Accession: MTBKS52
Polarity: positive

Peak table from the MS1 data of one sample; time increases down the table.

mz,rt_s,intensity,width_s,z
705.829,1057,2.1e1,5,-
524.517,1057,2.7e1,4,-
565.553,1057,2.5e1,6,-
508.938,1057,1.6e1,5,-
530.844,1058,3.1e1,5,-
326.881,1058,2.5e1,14,-
462.848,1058,2.1e1,5,-
625.647,1058,1.8e1,5,-
1006.755,1058,4.4e1,12,-
1285.756,1058,2.1e1,4,-
803.796,1058,1.8e1,6,-
1221.749,1059,4.5e1,10,-
782.183,1059,3.1e1,3,-
1421.786,1059,2.9e1,3,-
485.263,1059,2.5e1,4,-
1414.669,1059,2.3e1,3,-
666.690,1059,2.0e1,4,-
553.556,1059,1.8e1,6,-
594.589,1059,4.9e1,5,-
632.616,1059,3.7e1,6,-
1285.777,1059,2.7e1,4,-
1482.656,1059,1.8e1,7,-
1247.757,1059,1.7e1,4,-
598.816,1059,1.5e1,5,-
1110.785,1060,6.5e1,9,-
734.802,1060,4.3e1,9,-
1314.746,1060,3.5e1,8,-
638.656,1060,3.0e1,3,-
588.546,1060,2.7e1,2,-
1045.786,1060,2.5e1,6,-
642.596,1060,2.0e1,4,-
809.861,1060,5.8e1,11,-
877.838,1060,5.0e1,5,-
1222.774,1060,3.0e1,13,-
1346.704,1060,2.4e1,4,-
907.829,1060,2.1e1,3,-
593.583,1060,2.1e1,5,-
597.610,1060,1.7e1,4,-
675.520,1060,1.5e1,5,-
512.512,1060,1.5e1,5,-
1178.791,1061,5.9e1,5,-
741.874,1061,5.7e1,8,-
673.891,1061,5.7e1,7,-
1246.772,1061,4.7e1,5,-
652.661,1061,3.2e1,9,-
719.840,1061,2.1e1,4,-
570.600,1061,1.9e1,5,-
651.669,1061,1.9e1,8,-
447.902,1061,1.5e1,6,-
537.914,1061,5.8e1,11,-
945.848,1061,5.1e1,10,-
938.767,1061,4.7e1,12,-
1278.710,1061,2.9e1,7,-
532.484,1061,1.9e1,5,-
499.897,1061,1.7e1,4,-
617.577,1061,1.6e1,7,-
1248.754,1061,1.5e1,4,-
802.796,1062,5.5e1,11,-
596.604,1062,4.3e1,7,-
1074.738,1062,4.2e1,10,-
582.595,1062,3.8e1,7,-
630.598,1062,3.7e1,9,-
823.553,1062,2.1e1,4,-
1249.714,1062,2.0e1,7,-
822.525,1062,5.4e1,8,-
580.574,1062,4.9e1,7,-
1081.815,1062,3.5e1,7,-
1382.729,1062,3.2e1,7,-
676.672,1062,2.8e1,11,-
1113.764,1062,2.1e1,4,-
506.476,1062,1.5e1,6,-
666.815,1063,4.4e1,11,-
619.602,1063,2.7e1,4,-
595.593,1063,2.6e1,10,-
605.589,1063,2.4e1,4,-
628.586,1063,2.3e1,5,-
625.637,1063,2.0e1,9,-
567.896,1063,1.8e1,5,-
217.104,1063,1.6e1,8,-
660.645,1063,3.3e1,7,-
633.619,1063,3.0e1,6,-
1450.710,1063,2.8e1,4,-
551.538,1063,2.2e1,4,-
702.699,1063,2.1e1,5,-
614.563,1063,2.1e1,9,-
572.522,1063,2.0e1,5,-
567.885,1063,1.8e1,7,-
294.944,1063,1.7e1,7,-
718.842,1063,1.6e1,4,-
1044.794,1063,1.6e1,3,-
954.741,1063,1.6e1,5,-
606.596,1064,5.8e1,8,-
592.581,1064,4.8e1,6,1
610.628,1064,3.9e1,6,-
1013.833,1064,3.8e1,6,-
909.802,1064,2.8e1,9,-
688.669,1064,2.4e1,4,-
786.811,1064,2.0e1,6,-
523.500,1064,1.4e1,8,-
877.850,1064,4.4e1,4,-
602.561,1064,4.2e1,5,-
644.616,1064,3.6e1,5,-
526.536,1064,3.3e1,8,-
658.632,1064,2.8e1,10,-
534.500,1064,2.7e1,6,-
597.623,1064,1.9e1,5,-
605.897,1065,6.6e1,12,-
552.551,1065,4.4e1,9,-
554.570,1065,3.9e1,5,-
664.679,1065,2.7e1,4,1
446.895,1065,2.3e1,3,-
640.581,1065,2.2e1,5,-
520.483,1065,2.0e1,7,-
556.579,1065,1.5e1,3,-
622.625,1066,6.1e1,4,1
564.546,1066,5.4e1,9,-
576.554,1066,4.4e1,7,-
624.642,1066,4.3e1,11,-
650.662,1066,4.1e1,5,-
129.990,1066,3.8e1,5,-
662.651,1066,3.7e1,3,1
562.533,1066,3.6e1,4,-
674.659,1066,3.5e1,7,-
536.511,1066,3.2e1,8,-
508.491,1066,2.3e1,4,-
583.590,1066,1.9e1,6,-
549.513,1066,1.8e1,7,-
594.597,1066,6.6e1,8,-
469.929,1066,6.5e1,3,-
632.610,1066,4.8e1,5,-
648.648,1066,4.4e1,6,-
618.597,1066,4.2e1,7,-
567.569,1066,2.9e1,3,-
621.634,1066,1.9e1,7,-
848.870,1066,1.7e1,5,-
922.523,1066,1.7e1,2,-
617.589,1066,1.7e1,4,-
975.830,1066,1.6e1,3,-
401.935,1067,5.5e1,6,-
610.622,1067,4.4e1,4,-
648.638,1067,4.4e1,5,-
524.519,1067,3.6e1,4,-
582.605,1067,3.5e1,4,-
273.168,1067,3.4e1,3,-
229.140,1067,2.8e1,4,-
510.498,1067,2.3e1,6,-
338.338,1067,2.2e1,8,-
509.486,1067,1.7e1,5,-
555.565,1067,1.5e1,7,-
620.612,1068,6.0e1,11,-
634.627,1068,5.9e1,12,1
566.566,1068,5.6e1,9,-
678.696,1068,3.2e1,4,-
546.506,1068,2.7e1,7,-
614.573,1068,2.6e1,2,-
644.606,1068,2.5e1,5,-
1022.629,1068,3.6e1,3,-
190.985,1069,4.7e1,2,-
183.970,1069,4.5e1,5,-
402.815,1069,4.3e1,2,-
102.507,1069,4.1e1,3,-
420.789,1070,6.5e1,4,-
462.823,1070,6.4e1,5,-
117.960,1070,6.3e1,3,-
137.966,1070,5.2e1,5,-
283.910,1070,4.6e1,6,-
592.644,1070,3.5e1,3,-
224.990,1070,3.1e1,5,-
124.960,1070,2.9e1,9,-
358.815,1071,6.3e1,7,-
108.964,1071,2.4e1,6,-
354.837,1073,5.6e1,4,-
342.812,1073,4.1e1,6,-
426.759,1073,3.3e1,5,-
139.468,1073,2.2e1,4,-
253.905,1073,6.6e1,5,-
245.864,1073,6.4e1,4,-
353.836,1073,6.4e1,4,-
425.766,1073,5.3e1,5,-
370.836,1073,4.3e1,4,-
458.737,1073,3.9e1,4,-
217.867,1073,3.8e1,6,-
311.823,1073,2.0e1,3,-
172.959,1074,6.6e1,4,-
131.932,1074,6.3e1,3,-
272.882,1074,4.1e1,4,-
174.955,1074,3.5e1,3,-
212.883,1074,3.0e1,2,-
158.002,1074,1.8e1,5,-
459.732,1074,1.7e1,4,-
201.977,1074,3.6e1,3,-
262.857,1074,2.6e1,3,-
428.741,1074,1.5e1,3,-
139.993,1075,3.1e1,3,-
139.968,1076,5.1e1,4,-
143.964,1076,3.7e1,4,-
122.965,1076,1.6e1,3,-
142.963,1076,5.9e1,5,-
299.896,1076,3.9e1,5,-
127.971,1076,2.0e1,5,-
